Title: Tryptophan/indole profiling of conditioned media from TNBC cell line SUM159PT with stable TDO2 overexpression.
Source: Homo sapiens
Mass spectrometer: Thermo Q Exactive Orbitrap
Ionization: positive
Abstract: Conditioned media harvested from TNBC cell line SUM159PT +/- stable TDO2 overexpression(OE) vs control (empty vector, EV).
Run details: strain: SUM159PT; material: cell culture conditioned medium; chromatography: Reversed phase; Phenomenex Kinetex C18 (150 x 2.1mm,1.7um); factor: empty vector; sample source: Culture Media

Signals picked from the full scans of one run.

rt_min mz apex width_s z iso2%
0.82 82.537 5.0e5 7 - -
0.82 158.961 5.0e5 7 - -
0.82 143.040 4.8e5 7 - -
0.82 158.003 4.7e5 7 1 -
0.82 167.013 4.6e5 7 1 -
0.82 120.023 3.2e5 8 - -
0.82 111.020 3.1e5 6 - -
0.82 132.987 3.0e5 6 - -
0.82 130.008 2.6e5 7 - -
0.82 185.115 2.4e5 6 1 -
0.82 199.988 2.0e5 6 - -
0.82 186.956 1.6e5 7 - -
0.82 145.035 1.2e5 7 - -
0.82 102.535 1.1e5 7 - -
0.82 235.996 1.1e5 3 - -
0.82 97.514 8.9e4 6 - -
0.82 190.993 8.8e4 7 - -
0.82 99.014 8.5e4 3 - -
0.82 98.014 8.3e4 7 - -
0.82 203.114 8.1e4 2 - -
0.82 176.972 7.7e4 6 - -
0.82 167.977 7.3e4 6 - -
0.82 187.108 7.2e4 2 - -
0.82 176.013 6.9e4 7 - -
0.82 83.536 6.9e4 7 - -
0.82 171.034 6.8e4 7 - -
0.82 95.044 6.6e4 7 - -
0.82 111.984 6.6e4 6 - -
0.82 109.522 6.1e4 6 - -
0.82 173.030 5.7e4 7 - -
0.82 141.983 5.6e4 6 - -
0.82 190.979 5.5e4 6 - -
0.82 94.545 5.5e4 7 - -
0.82 83.037 5.4e4 7 - -
0.82 152.995 5.0e4 6 - -
0.82 172.018 5.0e4 4 - -
0.82 111.968 4.8e4 6 - -
0.82 227.982 4.8e4 7 - -
0.82 100.021 4.2e4 3 - -
0.82 180.990 4.2e4 5 - -
0.82 224.995 4.0e4 4 - -
0.82 112.062 3.7e4 8 - -
0.82 195.968 3.7e4 8 - -
0.82 100.050 3.6e4 9 - -
0.82 92.522 3.5e4 6 - -
0.82 277.023 3.4e4 2 - -
0.82 208.039 3.3e4 8 - -
0.82 112.967 3.2e4 6 - -
0.82 156.966 3.2e4 6 - -
0.82 125.038 2.9e4 6 - -
0.82 82.014 2.8e4 6 - -
0.82 104.030 2.8e4 6 - -
0.82 238.927 2.7e4 8 - -
0.82 90.977 2.6e4 4 - -
0.82 164.136 2.4e4 9 - -
0.82 124.038 2.4e4 10 - -
0.82 280.162 2.4e4 11 - -
0.82 176.953 2.3e4 7 - -
0.82 164.067 2.3e4 4 - -
0.82 111.522 2.3e4 6 - -
0.82 152.036 2.2e4 5 - -
0.82 171.005 2.1e4 4 - -
0.82 153.993 2.1e4 4 - -
0.82 97.040 2.1e4 11 - -
0.82 176.103 2.0e4 2 - -
0.82 151.950 2.0e4 6 - -
0.82 91.024 1.8e4 3 - -
0.82 193.045 1.7e4 2 - -
0.82 125.060 1.7e4 4 - -
0.82 236.938 1.6e4 3 - -
0.82 195.099 1.5e4 5 - -
0.82 340.099 1.9e5 2 1 -
0.82 178.993 1.5e5 6 - -
0.82 228.097 9.0e4 2 - -
0.82 110.522 7.8e4 4 - -
0.82 200.013 7.7e4 4 - -
0.82 259.092 6.5e4 2 - -
0.82 156.991 5.8e4 6 - -
0.82 157.011 3.9e4 2 - -
0.82 100.033 3.9e4 7 - -
0.82 301.140 3.7e4 8 - -
0.82 211.940 2.6e4 5 - -
0.82 114.967 2.5e4 5 - -
0.82 249.108 2.2e4 2 - -
0.82 124.041 2.1e4 3 - -
0.82 222.087 2.1e4 2 - -
0.82 198.001 2.1e4 4 - -
0.82 214.002 2.0e4 2 - -
0.82 194.975 2.0e4 5 - -
0.82 131.090 1.8e4 2 - -
0.82 152.047 1.7e4 5 - -
0.82 150.027 1.6e4 4 - -
0.84 258.144 2.5e5 2 - -
0.84 170.117 1.5e5 2 - -
0.84 267.108 1.2e5 2 - -
0.84 276.064 6.1e4 2 - -
0.84 467.216 4.6e4 2 - -
0.84 108.517 3.3e4 6 - -
0.84 192.976 3.1e4 6 - -
0.84 152.071 2.9e4 4 - -
